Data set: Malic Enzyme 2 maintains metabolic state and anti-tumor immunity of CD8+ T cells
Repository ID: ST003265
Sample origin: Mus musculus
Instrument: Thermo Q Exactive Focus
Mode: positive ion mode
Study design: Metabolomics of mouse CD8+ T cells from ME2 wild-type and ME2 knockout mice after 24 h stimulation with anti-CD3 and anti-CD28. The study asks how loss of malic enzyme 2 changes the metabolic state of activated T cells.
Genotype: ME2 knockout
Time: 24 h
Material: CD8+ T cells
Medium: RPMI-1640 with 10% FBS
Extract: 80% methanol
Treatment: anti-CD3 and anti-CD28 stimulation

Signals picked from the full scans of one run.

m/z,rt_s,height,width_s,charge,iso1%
304.300,360,3.9e6,27,1,22
713.067,460,1.3e7,217,1,23
711.070,460,1.1e7,217,1,28
717.061,463,5.6e6,216,1,11
709.073,464,4.9e6,216,1,25
524.371,473,4.8e7,5,1,29
522.355,473,1.6e7,5,1,30
510.355,474,2.6e6,5,1,28
496.340,475,7.4e7,4,1,26
482.324,475,4.3e6,5,1,26
482.360,476,3.7e6,5,1,26
140.002,499,3.0e6,9,-,-
140.002,504,5.2e6,6,-,-
114.066,504,3.6e6,11,1,6
140.002,512,6.0e6,4,-,-
158.013,515,2.5e6,19,-,-
158.013,525,2.8e6,12,-,-
174.160,547,5.7e6,16,1,9
140.002,551,8.6e6,5,-,-
140.002,553,9.3e6,5,-,-
158.012,553,3.8e6,26,-,-
158.165,555,2.7e6,21,-,-
353.117,556,4.4e6,11,1,16
220.118,560,3.2e6,18,1,9
181.028,564,9.1e6,28,1,6
158.013,564,6.5e6,18,1,4
140.002,565,1.6e7,6,1,4
118.086,566,3.0e6,6,-,-
140.002,569,1.2e7,4,-,-
126.022,576,3.0e6,3,-,-
335.106,581,3.6e6,11,1,17
126.022,583,1.7e7,10,-,-
232.154,583,1.9e7,7,1,12
166.086,584,6.5e6,13,1,10
353.117,584,5.1e6,9,1,17
120.081,584,3.0e6,15,1,11
126.022,586,1.7e7,10,1,2
132.102,588,6.4e6,13,-,-
169.986,588,2.7e6,21,-,-
86.096,592,3.3e6,8,-,-
132.102,594,8.2e6,7,-,-
118.086,595,7.0e6,13,-,-
86.096,597,4.8e6,7,-,-
132.102,599,1.2e7,5,-,-
118.086,601,8.9e6,15,-,-
132.102,603,1.5e7,15,1,7
86.096,603,7.1e6,3,1,6
118.086,607,1.1e7,8,-,-
118.086,615,1.1e7,5,-,-
104.992,617,2.7e6,4,-,-
140.002,621,4.8e6,4,-,-
104.992,622,2.8e6,5,-,-
118.086,624,1.3e7,5,-,-
126.022,625,5.8e6,5,-,-
86.096,628,6.9e6,28,-,-
132.102,631,1.1e7,11,-,-
86.096,632,6.5e6,4,-,-
104.992,633,3.9e6,13,-,-
86.096,635,5.4e6,8,-,-
181.028,635,5.3e6,18,-,-
118.086,636,1.5e7,15,-,-
140.002,636,1.0e7,16,-,-
218.139,638,5.1e6,7,1,11
140.002,640,1.2e7,4,-,-
104.992,640,5.3e6,8,-,-
104.992,642,5.1e6,9,-,-
118.086,644,1.6e7,9,-,-
181.028,644,8.0e6,9,-,-
126.022,645,6.4e6,27,-,-
140.002,647,1.6e7,7,1,4
181.028,648,9.1e6,28,1,7
158.012,648,6.7e6,23,1,5
104.992,648,5.5e6,12,1,3
262.981,648,3.7e6,15,1,6
180.978,648,3.0e6,62,1,4
98.975,648,2.7e6,16,-,-
118.086,649,2.1e7,5,-,-
158.165,649,2.8e6,15,1,11
140.002,652,1.6e7,10,-,-
126.022,653,1.3e7,11,-,-
140.068,654,1.2e7,5,1,5
118.086,655,9.4e7,8,1,0
119.090,656,5.1e6,5,1,3
140.068,657,1.2e7,5,-,-
140.002,661,1.3e7,6,-,-
104.992,661,5.0e6,5,-,-
104.992,664,4.9e6,6,-,-
140.002,667,1.4e7,11,-,-
158.012,667,5.8e6,44,-,-
126.022,669,6.2e6,5,-,-
104.992,673,5.0e6,8,-,-
126.022,678,1.4e7,10,-,-
181.028,680,8.2e6,10,-,-
104.107,683,1.0e8,5,1,0
126.022,685,2.4e7,6,-,-
181.028,686,8.1e6,16,1,7
126.022,688,2.7e7,7,-,-
104.107,690,1.3e8,16,1,0
140.002,691,1.4e7,28,-,-
105.110,692,7.2e6,17,1,3
104.992,692,4.7e6,6,-,-
104.107,694,1.4e8,7,1,0
215.100,696,4.1e6,24,-,-
116.071,697,2.6e6,8,-,-
105.110,698,3.3e6,6,-,-
193.118,699,2.8e7,15,1,0
148.004,699,3.9e6,26,1,2
126.022,700,3.2e7,12,1,2
169.986,700,3.7e6,16,-,-
104.107,701,4.4e7,5,-,-
116.071,701,4.3e6,5,-,-
126.022,703,2.1e7,5,-,-
203.053,703,6.3e6,7,1,9
204.123,703,6.2e6,5,-,-
122.081,703,3.6e6,7,-,-
118.086,704,3.5e6,13,1,6
72.081,704,3.4e6,16,1,5
104.107,705,2.8e7,4,-,-
104.107,707,2.9e7,9,-,-
104.992,709,3.3e6,17,1,2
116.071,709,8.1e6,10,-,-
122.081,711,6.8e6,8,-,-
204.123,712,1.3e8,8,1,10
203.053,714,1.4e7,11,1,0
181.029,716,3.4e6,6,-,-
122.081,719,2.7e7,5,-,-
205.068,719,1.1e7,15,1,7
116.071,719,1.1e7,5,-,-
104.071,721,4.2e6,7,-,-
241.155,721,2.7e6,12,1,12
122.081,723,7.0e7,5,-,-
104.107,724,5.8e6,5,-,-
122.081,729,1.7e8,7,1,4
104.071,729,1.5e7,6,1,5
116.071,729,1.3e7,7,-,-
144.063,729,3.6e6,8,1,4
104.107,732,3.0e6,6,-,-
203.053,733,2.6e7,28,1,7
383.116,733,4.4e6,33,1,15
70.065,736,3.4e6,11,1,10
116.071,737,4.6e7,8,1,0
104.107,738,2.5e6,22,-,-
240.095,742,3.1e7,9,1,8
248.149,742,4.7e6,8,1,12
181.028,742,2.7e6,15,-,-
218.113,743,5.0e6,9,1,9
140.002,753,5.8e6,8,-,-
140.002,759,5.7e6,6,-,-
140.002,767,6.2e6,6,-,-
160.108,776,8.1e6,23,1,7
74.096,776,2.7e6,4,-,-
140.002,784,7.3e6,6,-,-
148.061,789,2.8e6,8,-,-
140.002,794,8.0e6,10,-,-
132.066,794,3.9e6,7,-,-
132.077,794,2.6e6,8,-,-
140.002,798,9.1e6,6,-,-
181.028,798,3.8e6,53,-,-
132.077,799,3.5e6,6,-,-
132.066,800,4.9e6,6,-,-
130.050,800,3.2e6,6,-,-
148.060,802,9.6e6,21,1,6
134.045,804,2.6e6,6,-,-
140.002,805,1.1e7,5,-,-
330.073,805,9.4e6,15,-,-
130.050,805,3.2e6,13,-,-
352.055,805,2.6e6,19,1,12
308.091,807,3.0e7,16,1,11
132.066,807,1.1e7,10,1,6
106.086,807,5.1e6,7,-,-
90.055,808,2.8e6,10,-,-
132.077,809,5.3e7,5,1,5
134.045,810,4.0e6,13,-,-
74.096,810,3.5e6,37,-,-
106.086,812,6.1e6,4,-,-
158.013,812,3.2e6,27,-,-
162.112,818,2.2e8,8,1,0
163.116,818,1.7e7,8,1,3
140.002,820,1.7e7,16,1,4
181.028,820,6.1e6,67,-,-
158.013,820,3.7e6,5,-,-
98.975,821,2.5e6,59,-,-
74.097,828,3.6e6,17,-,-
76.039,828,2.9e6,8,-,-
140.002,831,1.6e7,40,-,-
217.130,831,2.7e6,6,1,8
191.040,833,3.3e6,8,-,-
130.050,834,3.5e7,5,-,-
169.058,834,1.1e7,13,1,6
147.076,835,4.6e7,8,1,6
104.071,835,4.4e6,4,-,-
229.155,835,4.1e6,6,-,-
131.053,835,2.5e6,6,-,-
308.091,837,1.4e8,6,1,11
148.060,837,9.0e7,6,1,6
330.073,837,2.7e7,5,1,11
84.044,837,1.9e7,8,1,4
102.055,837,5.3e6,6,1,5
87.044,837,3.6e6,6,-,-
352.055,837,2.9e6,6,1,10
86.060,837,2.7e6,6,-,-
179.048,837,2.6e6,6,-,-
346.047,838,1.6e7,7,1,10
133.061,838,8.5e6,9,-,-
74.096,838,3.4e6,5,-,-
134.045,839,7.9e6,4,-,-
368.029,839,2.8e6,7,-,-
88.039,840,3.4e6,4,-,-
116.034,842,4.4e6,4,-,-
134.045,843,3.0e7,7,1,4
146.118,843,2.1e7,5,1,8
193.983,843,3.4e6,10,1,5
241.155,843,3.0e6,8,1,14
380.950,843,2.7e6,7,1,10
136.940,844,1.3e7,5,-,-
209.957,844,8.2e6,11,1,4
258.110,846,6.2e7,6,1,9
296.066,846,4.6e7,7,1,8
94.930,846,7.9e6,6,-,-
280.092,846,4.2e6,6,-,-
247.912,847,3.7e6,14,1,5
160.133,850,2.7e7,9,1,9
94.930,850,2.0e7,7,-,-
216.063,850,4.2e6,6,1,5
306.075,850,4.2e6,9,1,10
361.058,850,3.9e6,7,1,13
254.019,850,3.1e6,6,-,-
608.089,851,3.4e6,6,1,16
646.045,851,2.8e6,7,1,16
146.165,851,2.8e6,20,1,8
212.842,856,1.4e7,7,-,-
174.886,856,5.4e6,7,-,-
268.809,856,3.2e6,7,-,-
136.940,857,8.7e7,12,-,-
176.875,860,8.9e7,13,1,1
234.917,860,3.1e7,10,1,5
94.930,860,3.0e7,10,-,-
138.938,860,1.4e7,13,-,-
332.894,860,1.3e7,9,-,-
96.928,860,4.6e6,12,-,-
290.884,860,4.4e6,9,-,-
334.892,860,3.8e6,8,1,9
314.787,860,3.7e6,13,-,-
316.920,860,3.5e6,12,1,8
122.925,860,2.7e6,15,-,-
218.943,861,4.8e6,19,1,7
294.929,861,4.5e6,19,-,-
160.901,862,7.4e6,21,-,-
356.076,862,2.8e6,6,1,11
702.073,863,4.8e6,6,1,22
158.165,863,3.6e6,50,-,-
664.117,865,1.1e7,6,1,25
340.081,866,6.3e6,5,1,11
378.037,866,2.5e6,6,1,12
322.070,868,3.5e6,7,1,11
74.096,868,2.8e6,13,-,-
104.992,870,5.6e6,4,-,-
447.068,870,4.0e6,5,-,-
174.896,870,2.7e6,5,-,-
324.059,870,2.7e6,7,-,-
158.922,871,6.3e6,8,-,-
120.966,871,3.4e6,4,-,-
278.881,873,8.6e6,9,-,-
398.839,873,5.8e6,7,-,-
128.953,873,4.3e6,4,-,-
120.966,874,5.0e6,5,-,-
458.861,874,4.7e6,6,-,-
338.902,874,4.6e6,6,-,-
518.799,874,2.5e6,7,-,-
164.930,875,1.2e8,5,-,-
262.907,875,1.1e8,8,-,-
382.866,875,5.9e7,6,-,-
502.825,875,2.1e7,6,-,-
240.925,875,1.9e7,7,-,-
622.784,875,1.1e7,6,-,-
600.802,875,9.6e6,6,-,-
480.843,875,8.1e6,7,-,-
180.904,875,7.5e6,11,-,-
360.884,875,7.4e6,6,-,-
244.896,875,7.4e6,8,-,-
742.743,875,5.5e6,4,-,-
428.037,875,4.1e6,6,-,-
124.937,875,3.6e6,16,-,-
300.863,875,3.5e6,8,-,-
450.018,875,3.4e6,6,1,9
578.820,875,2.8e6,6,-,-
720.761,875,2.7e6,5,-,-
142.948,876,1.2e8,7,-,-
404.848,876,2.8e7,6,-,-
524.807,876,1.0e7,7,-,-
644.766,876,5.3e6,6,-,-
666.748,876,3.1e6,6,-,-
764.724,876,3.0e6,6,-,-
284.889,877,5.1e7,8,-,-
306.871,877,3.1e7,8,-,-
426.829,877,1.7e7,7,-,-
366.892,877,1.2e7,9,-,-
448.811,877,9.4e6,8,-,-
546.788,877,7.8e6,6,-,-
635.141,877,5.6e6,6,1,33
613.159,877,4.6e6,7,1,27
568.770,877,4.0e6,7,-,-
288.860,877,2.8e6,9,-,-
590.752,877,2.8e6,6,-,-
186.995,878,1.6e8,6,-,-
186.912,878,2.0e7,17,-,-
388.874,878,1.7e7,9,-,-
328.853,878,8.4e6,7,-,-
410.856,878,6.9e6,9,-,-
657.123,878,4.5e6,6,-,-
470.793,878,4.0e6,7,-,-
530.815,878,3.0e6,7,-,-
679.105,878,2.9e6,7,-,-
204.922,878,2.8e6,11,-,-
104.992,879,2.1e8,6,-,-
268.915,879,4.9e7,19,1,3
246.933,879,4.9e7,17,1,3
470.877,879,8.5e6,9,-,-
226.904,879,8.4e6,11,-,-
492.859,879,4.7e6,9,-,-
374.879,879,2.6e6,12,-,-
308.907,881,7.1e6,14,-,-
552.880,881,4.5e6,14,-,-
434.900,881,3.5e6,16,-,-
574.862,881,2.8e6,11,-,-
221.988,881,2.5e6,8,-,-
634.883,882,3.2e6,13,-,-
305.949,883,8.6e6,7,-,-
327.931,883,8.2e6,6,-,-
349.913,883,5.7e6,6,-,-
104.990,883,3.1e6,7,-,-
538.885,883,2.8e6,12,-,-
350.918,884,4.7e7,20,1,6
207.972,884,3.5e7,8,-,-
328.936,884,2.4e7,19,-,-
185.990,884,2.4e7,7,-,-
289.975,884,1.8e7,7,-,-
514.924,884,1.6e7,23,-,-
432.921,884,1.6e7,23,-,-
371.978,884,1.4e7,8,-,-
164.008,884,1.3e7,6,-,-
453.981,884,9.8e6,7,-,-
329.968,884,6.3e6,6,-,-
142.026,884,5.6e6,7,-,-
390.910,884,5.5e6,14,-,-
431.916,884,5.0e6,7,-,-
411.971,884,4.4e6,7,-,-
472.913,884,4.2e6,20,-,-
516.903,884,3.5e6,20,-,-
456.882,884,3.1e6,13,-,-
409.934,884,3.1e6,7,-,-
680.910,884,3.0e6,19,-,-
513.919,884,2.9e6,7,-,-
247.964,884,2.8e6,7,-,-
493.973,884,2.6e6,6,-,-
559.946,884,2.6e6,7,-,-
477.942,884,2.5e6,8,-,-
410.939,885,8.8e6,21,-,-
535.984,885,6.8e6,8,-,-
617.988,885,5.5e6,7,-,-
699.991,885,4.1e6,7,-,-
104.992,887,3.7e8,10,-,-
574.945,887,9.7e6,25,-,-
128.953,888,7.0e7,30,-,-
596.927,888,1.8e7,25,-,-
492.942,888,1.6e7,24,-,-
620.930,888,5.6e6,18,-,-
554.917,888,4.9e6,21,1,26
579.929,888,4.5e6,18,-,-
656.949,888,4.3e6,20,-,-
538.927,888,4.0e6,13,-,-
636.920,888,3.9e6,23,-,-
497.925,888,3.5e6,17,-,-
186.990,888,3.1e6,9,-,-
620.889,888,3.0e6,17,-,-
255.986,888,2.6e6,41,-,-
673.913,888,2.6e6,8,-,-
702.934,889,4.4e6,20,-,-
104.990,890,3.8e6,12,-,-
551.967,891,3.8e6,9,-,-
254.983,892,4.2e7,43,-,-
678.931,892,1.5e7,25,-,-
526.946,892,1.1e7,16,-,-
344.984,892,8.2e6,28,-,-
485.945,892,8.2e6,24,-,-
269.009,892,7.6e6,3,-,-
268.991,892,7.5e6,9,-,-
444.943,892,5.5e6,21,-,-
262.981,892,5.3e6,30,-,-
661.932,892,4.5e6,18,-,-
186.990,892,4.3e6,7,-,-
278.944,892,3.4e6,45,-,-
573.949,892,3.3e6,8,-,-
596.970,893,1.1e7,28,-,-
508.991,893,5.0e6,38,-,-
426.987,893,4.1e6,30,-,-
784.937,893,3.9e6,14,-,-
595.931,893,3.9e6,7,-,-
568.450,893,3.0e6,14,-,-
825.938,893,2.9e6,17,-,-
